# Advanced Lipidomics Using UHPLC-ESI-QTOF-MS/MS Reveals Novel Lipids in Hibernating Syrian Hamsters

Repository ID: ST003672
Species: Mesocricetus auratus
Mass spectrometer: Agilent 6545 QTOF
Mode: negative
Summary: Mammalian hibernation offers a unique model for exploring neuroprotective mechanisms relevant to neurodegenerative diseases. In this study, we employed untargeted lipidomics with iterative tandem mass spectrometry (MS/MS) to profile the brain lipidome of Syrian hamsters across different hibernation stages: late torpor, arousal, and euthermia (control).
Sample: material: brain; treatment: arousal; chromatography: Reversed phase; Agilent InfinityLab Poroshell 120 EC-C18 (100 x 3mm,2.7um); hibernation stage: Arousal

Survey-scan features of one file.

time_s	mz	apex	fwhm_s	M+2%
738	682.634	2.1e4	3	-
739	1004.768	9.1e3	3	-
739	720.651	5.3e4	2	12
739	723.625	1.0e4	3	-
739	423.419	8.6e3	33	-
740	726.661	1.5e4	3	15
740	1030.783	9.4e3	3	42
740	694.635	6.5e4	3	15
740	697.610	1.4e4	3	15
742	784.622	3.3e4	4	14
742	810.637	1.5e4	4	16
742	854.708	1.1e4	3	17
744	665.572	3.1e4	4	12
744	691.588	8.0e4	4	10
746	709.598	8.0e4	3	10
746	683.582	3.8e4	3	14
746	685.553	9.8e3	3	39
746	735.613	1.5e4	4	-
746	1056.799	9.0e3	3	28
747	717.588	1.1e4	98	-
748	992.803	1.7e4	3	18
748	734.666	9.6e3	3	18
748	990.789	1.3e4	3	-
748	966.787	9.7e3	3	19
748	666.640	9.3e3	3	10
749	479.482	1.9e4	4	7
749	708.651	9.5e4	3	14
749	711.625	2.0e4	3	12
749	684.603	9.5e3	3	40
751	1032.799	8.5e3	3	32
757	710.666	1.2e4	3	13
760	493.497	9.9e3	5	8
762	693.603	2.4e4	4	14
762	719.618	2.1e4	5	13
764	737.629	1.7e4	4	11
776	778.590	1.1e4	83	-
850	255.232	1.3e5	368	-
890	982.020	1.7e4	642	-
960	325.183	1.8e4	345	-
1059	311.167	1.6e4	345	-
1061	339.199	1.3e4	344	-
1076	100.933	6.2e4	345	-
1077	141.016	7.5e4	351	-
1077	387.025	1.9e4	338	-
1077	469.027	1.7e4	330	-
1077	511.016	1.6e4	313	-
1077	593.019	1.6e4	298	-
1077	305.022	1.4e4	341	-
1077	675.022	1.0e4	282	-
1077	799.012	1.0e4	287	-
1077	223.019	9.2e3	342	-
1078	347.010	9.3e3	325	-
1079	119.924	9.4e3	7	-
1080	118.924	8.9e4	7	-
1081	127.054	4.3e4	4	1
1081	126.058	9.4e3	4	-
1082	152.992	1.5e4	3	-
1083	102.975	2.1e4	6	-
